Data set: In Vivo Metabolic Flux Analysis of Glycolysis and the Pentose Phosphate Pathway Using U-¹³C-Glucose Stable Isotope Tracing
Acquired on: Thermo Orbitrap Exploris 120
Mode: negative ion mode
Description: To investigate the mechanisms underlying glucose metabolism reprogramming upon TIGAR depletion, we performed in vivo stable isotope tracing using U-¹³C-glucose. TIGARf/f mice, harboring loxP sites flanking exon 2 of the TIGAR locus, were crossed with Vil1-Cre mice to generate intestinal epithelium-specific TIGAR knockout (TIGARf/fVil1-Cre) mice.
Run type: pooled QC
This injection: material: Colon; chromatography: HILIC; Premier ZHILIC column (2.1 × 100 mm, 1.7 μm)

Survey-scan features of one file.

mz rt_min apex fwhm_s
594.421 6.20 9.8e4 3
845.364 6.20 9.7e4 2
703.921 6.20 9.3e4 4
844.364 6.20 9.2e4 3
770.024 6.20 8.6e4 3
971.054 6.20 8.6e4 2
838.378 6.20 7.9e4 2
674.947 6.20 7.6e4 2
956.907 6.20 7.5e4 2
885.963 6.20 6.9e4 2
902.377 6.20 6.9e4 5
599.861 6.20 5.7e4 3
1006.001 6.20 5.6e4 3
920.913 6.20 5.1e4 2
919.917 6.20 4.6e4 2
663.888 6.20 4.6e4 3
555.920 6.20 4.5e4 3
902.947 6.20 3.1e4 3
480.093 6.21 2.3e5 3
659.884 6.21 1.9e5 4
804.972 6.21 1.6e5 3
704.918 6.21 1.0e5 4
583.889 6.21 1.0e5 4
598.883 6.21 8.0e4 3
825.943 6.21 7.8e4 2
665.048 6.21 7.4e4 4
844.912 6.21 5.4e4 2
644.905 6.21 5.2e4 4
767.953 6.21 4.9e4 4
681.867 6.21 4.7e4 3
643.906 6.21 4.6e4 3
590.865 6.21 4.5e4 3
860.892 6.21 4.5e4 3
581.883 6.21 4.4e4 3
436.925 6.21 4.2e4 2
575.396 6.21 4.1e4 3
683.440 6.21 4.1e4 2
855.351 6.21 3.6e4 2
694.426 6.21 3.0e4 3
584.887 6.22 2.4e5 5
600.860 6.22 1.4e5 5
436.102 6.22 1.2e5 3
573.893 6.22 1.0e5 3
682.865 6.22 1.0e5 4
445.015 6.22 8.9e4 3
838.003 6.22 5.1e4 2
876.377 6.22 4.7e4 2
827.959 6.22 4.0e4 3
804.054 6.22 3.9e4 2
742.874 6.22 3.7e4 4
758.857 6.22 3.4e4 3
929.038 6.22 3.4e4 3
839.002 6.23 9.0e4 2
739.866 6.23 7.2e4 7
738.868 6.23 7.1e4 5
843.951 6.23 5.9e4 4
421.075 6.23 4.6e4 3
622.884 6.23 3.6e4 3
865.926 6.23 3.4e4 4
678.847 6.23 5.8e4 5
698.838 6.23 5.1e4 4
737.869 6.23 3.2e4 4
760.846 6.23 3.0e4 4
770.212 6.24 7.5e4 3
679.844 6.24 6.9e4 5
397.103 6.24 5.4e4 2
747.901 6.24 3.8e4 3
770.878 6.24 3.3e4 3
713.951 6.24 3.0e4 3
748.899 6.25 1.0e5 3
402.080 6.26 2.3e5 3
417.024 6.26 1.9e5 3
458.929 6.32 1.4e5 4
457.931 6.32 1.1e5 4
518.950 6.32 1.1e5 4
423.993 6.32 8.4e4 4
412.049 6.32 8.1e4 3
484.002 6.32 6.6e4 4
556.906 6.32 5.7e4 4
517.952 6.32 5.2e4 4
439.967 6.32 4.7e4 4
555.907 6.32 3.6e4 4
540.932 6.32 3.5e4 4
420.091 6.34 5.1e4 3
416.142 6.34 4.4e4 5
417.070 6.38 8.2e4 4
507.925 6.38 3.7e4 4
451.007 6.39 2.3e5 4
896.962 6.39 2.2e5 3
452.005 6.39 1.5e5 4
453.003 6.39 9.7e4 4
880.987 6.39 8.8e4 3
910.150 6.39 6.5e4 4
915.923 6.39 5.5e4 3
454.571 6.39 5.5e4 5
877.997 6.39 4.7e4 3
642.003 6.39 4.6e4 3
652.488 6.39 4.5e4 3
433.044 6.39 4.4e4 4
918.942 6.39 4.0e4 3
